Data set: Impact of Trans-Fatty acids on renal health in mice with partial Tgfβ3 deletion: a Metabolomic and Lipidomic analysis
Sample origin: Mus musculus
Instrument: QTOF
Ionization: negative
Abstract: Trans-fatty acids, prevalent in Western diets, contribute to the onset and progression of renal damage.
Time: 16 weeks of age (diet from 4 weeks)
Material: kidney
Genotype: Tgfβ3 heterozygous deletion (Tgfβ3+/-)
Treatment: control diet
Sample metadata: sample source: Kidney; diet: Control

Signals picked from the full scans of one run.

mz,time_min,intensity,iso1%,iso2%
796.397,15.80,1.1e3,-,-
882.573,15.82,1.1e3,-,-
902.599,15.84,2.0e3,54,-
820.566,15.84,1.1e3,-,-
984.544,15.85,1.4e3,50,-
1031.535,15.87,1.8e3,-,-
817.553,15.89,1.1e3,-,-
1013.544,15.89,9.6e2,-,-
960.544,15.89,9.0e2,-,-
1014.709,15.90,3.5e3,69,29
955.549,15.90,2.4e3,56,-
833.597,15.92,3.0e3,-,-
1000.523,15.92,1.2e3,66,-
871.575,15.92,9.5e2,-,-
1023.532,15.92,8.6e2,-,-
990.564,15.94,3.4e3,58,-
816.550,15.94,2.5e3,-,-
636.557,15.94,1.8e3,45,-
966.562,15.95,2.1e3,-,-
297.047,15.95,2.0e3,-,-
844.560,15.95,1.8e3,56,-
984.462,15.95,8.9e2,-,-
890.570,15.97,1.8e3,-,-
795.568,15.97,1.6e3,-,-
857.514,15.97,1.5e3,-,-
924.497,15.97,1.1e3,-,-
1007.537,15.97,1.0e3,-,-
140.900,15.99,9.9e2,-,-
1032.535,16.00,9.8e2,-,-
704.552,16.00,9.4e2,-,-
901.501,16.02,2.7e3,-,-
856.511,16.02,2.7e3,-,-
788.536,16.02,2.4e3,-,-
955.453,16.02,2.2e3,-,-
967.565,16.02,1.3e3,-,-
972.537,16.02,1.2e3,-,-
941.473,16.02,9.6e2,-,-
924.587,16.04,2.4e3,-,-
978.443,16.04,1.1e3,-,-
1058.551,16.05,1.3e3,78,-
703.543,16.05,1.3e3,-,-
909.454,16.05,1.1e3,-,-
896.607,16.05,1.1e3,-,-
352.860,16.05,1.0e3,-,-
1023.439,16.07,1.6e3,-,-
801.473,16.07,1.0e3,-,-
869.564,16.07,9.8e2,-,-
978.130,16.09,2.5e3,-,-
910.454,16.09,2.1e3,-,-
820.398,16.09,1.2e3,70,-
830.427,16.09,1.2e3,63,-
852.629,16.09,9.8e2,-,-
376.928,16.09,9.0e2,-,-
90.998,16.10,9.9e2,-,-
1052.534,16.10,8.9e2,-,-
718.538,16.12,2.8e3,44,-
818.586,16.12,2.6e3,-,-
930.646,16.12,1.4e3,42,-
962.469,16.12,1.4e3,-,-
609.557,16.12,9.1e2,-,-
979.130,16.14,1.3e3,-,-
913.568,16.14,1.3e3,-,-
771.518,16.14,1.0e3,-,-
128.933,16.14,9.2e2,-,-
90.905,16.14,8.5e2,-,-
976.131,16.15,3.2e3,-,-
904.578,16.15,1.8e3,69,-
1036.471,16.15,1.1e3,-,-
1024.443,16.15,1.0e3,-,-
865.601,16.15,9.8e2,-,-
952.468,16.15,8.7e2,-,-
1028.056,16.17,2.1e3,144,-
894.482,16.17,1.8e3,-,-
819.591,16.17,1.5e3,-,-
142.897,16.17,1.0e3,-,-
789.582,16.19,2.2e3,-,-
163.924,16.19,1.5e3,-,-
762.533,16.19,1.2e3,-,-
1007.545,16.19,1.1e3,-,-
1006.702,16.19,1.0e3,-,-
128.877,16.19,8.7e2,-,-
968.485,16.20,2.3e3,64,-
797.531,16.20,1.1e3,-,-
907.577,16.20,9.7e2,-,-
754.477,16.22,1.8e3,-,-
912.564,16.24,3.1e3,-,-
148.900,16.24,8.9e2,-,-
782.425,16.25,2.9e3,44,-
727.475,16.25,2.4e3,53,-
777.474,16.25,1.4e3,70,-
763.373,16.25,1.0e3,-,-
904.566,16.27,1.9e3,-,-
956.455,16.27,1.5e3,-,-
225.007,16.27,1.2e3,-,-
751.474,16.27,1.0e3,-,-
901.570,16.27,8.7e2,-,-
768.447,16.29,1.3e3,55,-
796.399,16.29,1.3e3,-,-
758.418,16.29,1.3e3,-,-
739.498,16.29,1.1e3,-,-
1091.427,16.29,9.3e2,-,-
134.988,16.30,2.5e3,-,-
762.370,16.30,1.9e3,-,-
764.367,16.30,1.7e3,48,-
110.977,16.30,1.6e3,-,-
806.426,16.30,1.2e3,-,-
1152.761,16.30,1.1e3,74,-
352.855,16.30,9.5e2,-,-
161.894,16.30,9.1e2,-,-
1030.460,16.32,9.9e2,-,-
255.010,16.32,8.9e2,-,-
1042.670,16.34,2.0e3,55,-
967.556,16.34,9.3e2,-,-
826.640,16.35,1.9e3,63,-
842.671,16.35,1.4e3,60,-
888.674,16.37,1.3e3,59,-
781.953,16.37,8.7e2,-,-
911.543,16.40,3.2e3,-,-
904.505,16.40,1.7e3,75,-
1032.719,16.40,1.5e3,65,-
988.462,16.40,1.5e3,58,-
1046.492,16.40,1.2e3,-,-
321.212,16.40,8.9e2,-,-
859.524,16.42,8.5e2,-,-
978.505,16.44,2.6e3,62,-
871.601,16.44,2.5e3,52,-
872.513,16.44,1.4e3,-,-
221.024,16.44,9.6e2,-,-
874.472,16.44,9.6e2,65,-
756.554,16.44,9.5e2,-,-
920.472,16.45,2.8e3,43,-
860.540,16.45,2.6e3,61,-
919.467,16.45,2.5e3,-,-
972.493,16.45,1.5e3,67,-
105.014,16.45,1.5e3,-,-
987.459,16.45,1.2e3,-,-
904.578,16.45,1.2e3,-,-
928.521,16.45,9.9e2,-,-
1002.708,16.47,1.3e3,57,-
874.578,16.50,2.7e3,-,-
110.978,16.50,1.2e3,-,-
862.531,16.52,1.1e3,-,-
800.660,16.52,1.0e3,-,-
859.591,16.54,1.6e3,-,-
890.595,16.54,1.3e3,57,-
492.970,16.54,8.6e2,-,-
949.496,16.55,1.1e3,-,-
158.893,16.55,1.0e3,-,-
871.609,16.57,1.6e3,-,-
848.535,16.57,1.5e3,53,-
964.462,16.57,1.5e3,-,-
795.550,16.57,9.7e2,-,-
1022.494,16.59,1.6e3,54,-
942.563,16.59,1.0e3,-,-
992.571,16.59,9.2e2,-,-
303.233,16.59,9.0e2,-,-
895.470,16.60,2.9e3,-,-
896.475,16.60,2.9e3,46,33
852.655,16.60,2.1e3,-,-
990.708,16.60,2.0e3,66,-
881.506,16.60,1.5e3,-,-
1016.482,16.60,1.2e3,64,-
1032.450,16.60,1.2e3,73,-
876.494,16.60,8.7e2,-,-
954.507,16.62,2.8e3,57,42
948.495,16.62,1.6e3,-,-
963.461,16.62,1.5e3,-,-
97.932,16.62,1.1e3,-,-
850.472,16.62,1.1e3,-,-
938.483,16.62,9.7e2,-,-
965.468,16.62,9.4e2,-,-
1000.507,16.62,9.2e2,-,-
932.515,16.64,1.2e3,-,-
176.951,16.64,9.7e2,-,-
695.546,16.64,9.5e2,-,-
795.535,16.64,9.2e2,-,-
948.591,16.65,2.0e3,-,-
880.511,16.67,1.8e3,-,-
870.494,16.67,9.8e2,-,-
703.475,16.67,9.7e2,-,-
789.541,16.67,9.1e2,-,-
209.928,16.67,8.6e2,-,-
738.369,16.69,1.2e3,-,-
1031.449,16.69,9.2e2,-,-
913.578,16.70,2.5e3,59,-
911.558,16.70,1.7e3,-,-
121.029,16.70,9.4e2,-,-
90.904,16.70,9.2e2,-,-
925.595,16.72,1.2e3,-,-
1014.572,16.72,1.0e3,-,-
892.604,16.72,8.8e2,-,-
729.473,16.74,1.5e3,-,-
906.622,16.74,9.7e2,-,-
844.646,16.75,2.7e3,60,-
748.398,16.75,1.9e3,-,-
765.514,16.75,1.4e3,-,-
821.546,16.75,8.9e2,-,-
800.559,16.79,2.5e3,-,-
794.463,16.79,1.8e3,-,-
798.645,16.79,1.8e3,60,-
848.537,16.79,8.6e2,-,-
352.856,16.79,8.5e2,-,-
788.384,16.80,3.3e3,51,75
808.442,16.80,3.3e3,56,22
872.681,16.80,1.8e3,64,-
1168.792,16.80,1.2e3,-,-
926.573,16.80,1.1e3,-,-
949.593,16.80,9.8e2,-,-
110.983,16.82,9.3e2,-,-
777.482,16.82,9.0e2,-,-
753.490,16.84,3.2e3,50,-
784.434,16.84,1.5e3,58,46
795.467,16.84,9.2e2,-,-
986.713,16.85,2.6e3,57,-
801.562,16.85,1.6e3,-,-
791.386,16.85,1.1e3,-,-
1100.705,16.85,9.5e2,77,-
876.676,16.87,2.9e3,63,-
845.609,16.87,1.1e3,-,-
869.609,16.89,1.1e3,-,-
889.577,16.92,2.1e3,-,-
844.607,16.92,1.9e3,-,-
737.492,16.92,1.4e3,-,-
165.939,16.92,1.2e3,-,-
1178.776,16.92,9.1e2,-,-
868.607,16.94,2.4e3,-,-
166.995,16.95,9.0e2,-,-
876.607,16.97,1.3e3,-,-
295.991,16.97,1.1e3,-,-
806.496,16.99,8.9e2,-,-
892.085,16.99,8.9e2,-,-
910.629,16.99,8.8e2,-,-
680.057,17.00,1.8e3,-,-
890.582,17.00,1.3e3,-,-
68.996,17.00,9.8e2,-,-
977.132,17.02,2.8e3,-,-
968.580,17.02,2.2e3,-,-
533.021,17.02,1.1e3,-,-
790.541,17.02,1.1e3,-,-
460.001,17.02,1.1e3,-,-
901.596,17.04,3.1e3,37,-
835.616,17.04,1.8e3,-,-
373.954,17.05,3.4e3,-,-
224.965,17.05,1.8e3,-,-
321.211,17.05,9.9e2,-,-
670.029,17.05,9.2e2,-,-
294.992,17.07,2.4e3,-,-
968.101,17.07,1.8e3,-,-
199.900,17.07,1.7e3,-,-
967.102,17.07,1.5e3,-,-
265.972,17.07,1.5e3,-,-
828.094,17.07,1.4e3,-,-
596.010,17.07,9.8e2,-,-
307.856,17.07,9.7e2,-,-
220.977,17.09,2.4e3,-,-
1052.149,17.09,2.3e3,-,-
270.972,17.09,1.6e3,-,-
932.597,17.09,1.5e3,66,-
1028.123,17.09,1.0e3,-,-
830.093,17.09,9.8e2,-,-
962.142,17.09,9.8e2,89,74
956.965,17.09,9.0e2,-,-
129.868,17.09,8.6e2,-,-
281.007,17.10,2.5e3,-,-
841.648,17.10,8.7e2,-,-
966.101,17.12,2.3e3,-,-
1036.157,17.12,1.4e3,-,-
1038.154,17.12,1.1e3,-,-
148.901,17.12,1.1e3,-,-
769.621,17.12,9.1e2,-,-
385.981,17.14,2.3e3,-,-
898.632,17.14,2.2e3,-,-
772.581,17.14,1.8e3,-,-
754.076,17.14,1.6e3,-,-
1036.566,17.14,1.2e3,-,-
930.588,17.14,1.1e3,-,-
1198.802,17.15,1.6e3,82,-
866.619,17.17,2.4e3,-,-
841.616,17.17,1.6e3,-,-
1024.659,17.17,1.4e3,63,-
756.074,17.17,1.0e3,-,-
822.577,17.17,8.6e2,-,-
97.932,17.19,1.2e3,-,-
255.010,17.19,1.1e3,-,-
965.617,17.20,1.3e3,-,-
527.447,17.22,1.5e3,-,-
970.719,17.22,1.3e3,65,-
829.095,17.22,1.2e3,-,-
1152.700,17.22,1.0e3,-,-
775.417,17.24,2.0e3,-,-
969.582,17.24,1.3e3,-,-
816.611,17.24,1.2e3,-,-
90.998,17.24,9.8e2,-,-
840.609,17.25,2.9e3,-,-
1084.711,17.25,2.6e3,69,33
756.492,17.25,1.6e3,-,-
896.643,17.25,1.2e3,-,-
252.997,17.25,9.7e2,-,-
121.029,17.25,9.1e2,-,-
704.555,17.25,8.7e2,-,-
685.561,17.27,1.6e3,53,-
760.435,17.27,1.2e3,-,-
1037.159,17.27,1.2e3,-,-
1006.699,17.27,1.0e3,62,-
176.950,17.27,1.0e3,-,-
846.653,17.27,9.3e2,-,-
764.385,17.29,3.0e3,55,69
729.490,17.29,2.6e3,52,-
784.444,17.29,2.3e3,44,-
860.681,17.29,1.3e3,52,-
770.463,17.29,1.1e3,-,-
741.510,17.29,9.2e2,-,-
755.489,17.30,3.5e3,-,-
776.413,17.30,1.8e3,47,-
397.227,17.30,1.4e3,-,-
914.582,17.30,1.2e3,-,-
966.620,17.30,9.6e2,-,-
1027.127,17.35,8.6e2,-,-
1337.866,17.37,1.2e3,-,-
814.547,17.37,1.2e3,-,-
744.048,17.37,9.2e2,-,-
180.918,17.37,8.9e2,-,-
447.977,17.40,1.4e3,-,-
181.926,17.40,1.0e3,-,-
969.101,17.42,1.1e3,-,-
164.895,17.42,9.1e2,-,-
917.656,17.42,8.8e2,-,-
381.232,17.44,1.0e3,-,-
1000.582,17.44,9.5e2,-,-
1023.181,17.44,9.2e2,-,-
795.634,17.45,1.2e3,-,-
1044.118,17.45,1.1e3,-,-
329.029,17.47,1.1e3,-,-
1054.147,17.47,9.7e2,-,-
1050.150,17.49,2.6e3,-,-
355.029,17.49,2.6e3,-,-
847.652,17.49,2.0e3,-,-
755.077,17.49,1.1e3,-,-
90.904,17.49,9.8e2,-,-
894.082,17.49,9.0e2,-,-
682.056,17.49,8.9e2,-,-
858.663,17.50,2.9e3,48,-
824.546,17.50,1.5e3,-,-
1041.124,17.50,1.5e3,-,-
991.633,17.52,1.8e3,64,-
818.645,17.52,1.8e3,-,-
1022.179,17.52,1.2e3,-,-
1036.748,17.52,1.0e3,-,-
845.628,17.52,9.0e2,-,-
812.661,17.52,8.8e2,-,-
753.477,17.54,2.6e3,49,-
1042.120,17.54,1.8e3,68,-
848.655,17.54,1.0e3,-,-
225.006,17.54,8.8e2,-,-
746.526,17.55,1.9e3,-,-
732.576,17.55,1.6e3,53,-
618.583,17.55,1.4e3,-,-
1026.127,17.55,1.1e3,-,-
761.513,17.55,8.9e2,-,-
924.649,17.57,3.1e3,-,-
654.560,17.57,2.9e3,47,47
375.951,17.57,1.8e3,-,-
960.605,17.59,1.9e3,66,-
158.893,17.59,9.4e2,-,-
796.556,17.60,1.6e3,-,-
820.592,17.60,1.1e3,-,-
958.680,17.60,1.0e3,-,-
797.549,17.60,9.3e2,-,-
890.693,17.62,3.4e3,53,-
1059.619,17.62,1.0e3,-,-
1029.124,17.62,9.2e2,-,-
90.998,17.62,9.2e2,-,-
521.992,17.62,8.5e2,-,-
839.580,17.64,1.1e3,-,-
294.182,17.64,9.8e2,-,-
845.689,17.65,2.5e3,28,-
829.505,17.65,2.1e3,67,-
713.537,17.65,1.6e3,53,-
818.067,17.65,9.6e2,-,-
848.429,17.67,3.0e3,59,55
858.458,17.67,2.3e3,66,-
730.570,17.67,1.7e3,-,-
844.479,17.67,1.3e3,62,-
988.728,17.67,1.1e3,-,-
374.955,17.67,1.0e3,-,-
97.932,17.67,9.3e2,-,-
1034.734,17.69,2.7e3,62,-
838.401,17.69,2.2e3,56,80
803.504,17.69,1.6e3,51,-
703.507,17.69,1.2e3,-,-
685.617,17.70,1.5e3,-,-
652.588,17.70,9.5e2,-,-
806.983,17.70,9.2e2,-,-
737.515,17.70,8.7e2,-,-
321.212,17.70,8.6e2,-,-
943.672,17.70,8.6e2,-,-
737.593,17.72,1.1e3,-,-
180.899,17.72,9.1e2,-,-
790.402,17.75,3.0e3,46,74
1180.791,17.75,1.7e3,67,-
